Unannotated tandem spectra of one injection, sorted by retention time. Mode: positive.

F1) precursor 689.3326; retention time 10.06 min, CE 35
strong (>30%): 689.3318
medium (5-30%): 89.0590
weak (<5%): 133.0853 362.1803 671.3248 590.2529 461.9406 590.5566 338.1283 436.6602 235.2586

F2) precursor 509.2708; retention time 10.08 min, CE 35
strong (>30%): 509.2703 339.2019 70.0648 242.1482
medium (5-30%): 171.0757 89.0593 215.2103 77.9835 117.8514

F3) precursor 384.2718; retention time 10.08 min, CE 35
strong (>30%): 384.2719 70.0648
medium (5-30%): 175.1325 170.9402 147.8648 222.0506 96.0834

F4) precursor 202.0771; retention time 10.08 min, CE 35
strong (>30%): 202.0769
medium (5-30%): 173.4623 147.3605 147.3512
weak (<5%): 147.3804 147.3701 67.5682 65.4862 96.8893 147.3412 85.9369 56.5785 53.2618

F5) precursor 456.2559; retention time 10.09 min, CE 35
strong (>30%): 456.2561 70.0647 129.1016 254.1125 67.0674
medium (5-30%): 296.0119 258.1153 348.6620 362.9521 439.2694 140.1255 155.0806 344.9100

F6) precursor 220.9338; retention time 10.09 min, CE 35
strong (>30%): 90.9762 173.4579 173.4670
medium (5-30%): 99.0077 104.1621 134.3112 114.7247 64.3640 99.3677 146.8812 163.6143

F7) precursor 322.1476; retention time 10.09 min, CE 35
strong (>30%): 322.1475
medium (5-30%): 147.3588 173.4619 147.3500 147.3402 147.3691 147.3770 181.9134 295.3707 317.6095 72.5319 113.3469 71.3733

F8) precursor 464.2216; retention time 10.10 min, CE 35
strong (>30%): 464.2218
medium (5-30%): 322.1472 362.1771 89.0590
weak (<5%): 314.3205 69.0721 265.1261 447.4022 151.8677 449.8098 179.0544 150.8931 384.4511 184.1038 188.2406

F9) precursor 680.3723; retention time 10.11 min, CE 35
strong (>30%): 680.3656 495.2643 663.4529 551.3259 620.2062
medium (5-30%): 135.1247 99.1131 444.7756

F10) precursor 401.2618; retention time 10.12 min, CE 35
strong (>30%): 89.0593 70.0647 139.9619 214.2421 251.2799 327.2131 276.7847 149.8135 80.0539 224.8801

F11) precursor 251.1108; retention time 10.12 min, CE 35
strong (>30%): 59.0488 251.1109 98.9837
medium (5-30%): 150.1148 95.0374 169.9038

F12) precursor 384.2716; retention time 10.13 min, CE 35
strong (>30%): 384.2715
medium (5-30%): 211.1546 70.0648 129.1016 117.0905 72.0805 145.1719 324.0691 95.0089 62.9718 62.0489

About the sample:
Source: Homo sapiens
Instrument: Obitrap ID-X Tribrid
Time: 2-10 days (fresh, pre-placement)
Material: tibial bone
Decomposition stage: Fresh
Method: HILIC, positive ESI, metabolomics
Clinical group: deceased body donor
Dataset: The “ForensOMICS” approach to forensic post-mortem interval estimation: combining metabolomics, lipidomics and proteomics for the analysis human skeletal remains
